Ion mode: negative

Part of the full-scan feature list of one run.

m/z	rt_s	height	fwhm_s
380.053	720	6.8e4	20
251.005	720	6.6e4	19
591.068	720	6.1e4	14
179.020	720	5.9e4	35
175.034	720	5.0e4	11
709.120	720	5.0e4	26
416.944	720	5.0e4	12
272.010	720	4.5e4	11
615.155	720	4.3e4	14
323.007	720	4.2e4	13
452.084	720	4.1e4	11
611.200	720	3.9e4	11
235.010	720	3.9e4	6
174.963	720	3.6e4	11
265.020	721	4.5e5	23
298.918	721	3.7e5	10
307.012	721	3.7e5	13
270.939	721	2.3e5	17
269.015	721	1.9e5	23
233.011	721	1.4e5	13
273.006	721	1.3e5	14
619.152	721	8.8e4	15
321.008	721	5.9e4	12
318.993	721	5.4e4	16
610.117	721	4.5e4	14
281.016	722	2.5e5	23
110.970	722	1.4e5	15
88.985	722	1.1e5	11
132.995	722	7.3e4	12
639.138	722	7.0e4	12
221.939	722	6.4e4	11
158.010	722	5.9e4	32
88.984	722	5.2e4	9
211.972	722	5.1e4	12
278.016	722	4.9e4	14
312.943	722	4.7e4	9
333.029	722	4.6e4	13
204.980	722	4.0e4	11
201.052	722	4.0e4	9
202.942	722	4.0e4	11
263.005	722	3.6e4	16
277.001	722	3.6e4	12
200.966	723	1.7e5	14
88.985	723	1.0e5	12
88.992	723	1.0e5	6
128.968	723	5.3e4	15
114.056	723	5.1e4	156
205.160	723	4.0e4	266
296.027	723	3.5e4	23
376.895	724	4.0e4	11
287.954	725	1.8e5	15
88.991	725	1.3e5	8
89.010	725	9.4e4	15
290.948	725	8.0e4	12
289.949	725	7.0e4	15
348.917	725	6.7e4	14
269.943	725	6.4e4	15
186.965	725	6.4e4	12
266.024	725	5.1e4	12
201.041	725	4.5e4	20
138.988	725	4.1e4	20
124.041	725	3.8e4	56
366.928	726	1.1e5	14
595.925	726	9.8e4	11
359.074	726	6.5e4	14
594.927	726	5.5e4	11
390.982	726	3.1e5	26
175.017	726	6.2e4	23
203.020	726	3.7e4	22
136.041	726	3.6e4	88
253.459	726	3.4e4	14
426.070	728	5.6e4	47
88.986	728	4.7e4	9
275.018	728	3.4e4	16
389.986	729	6.8e4	26
392.904	729	4.5e4	18
251.962	729	1.8e5	17
261.073	729	8.8e4	14
247.058	729	6.5e4	13
158.925	729	6.4e4	14
314.007	729	5.9e4	23
494.445	729	3.8e4	12
596.926	729	3.6e4	14
505.927	730	4.9e5	18
494.944	730	3.8e4	14
408.060	730	3.6e4	31
339.056	731	3.8e5	12
409.044	731	3.1e5	14
336.051	731	3.0e5	14
504.930	731	2.9e5	17
252.461	731	2.9e5	17
204.999	731	2.5e5	18
403.993	731	1.8e5	18
390.037	731	1.3e5	14
402.996	731	1.1e5	18
442.018	731	1.1e5	22
78.959	731	8.5e4	35
408.023	731	6.6e4	9
272.042	731	6.2e4	11
422.040	731	4.6e4	14
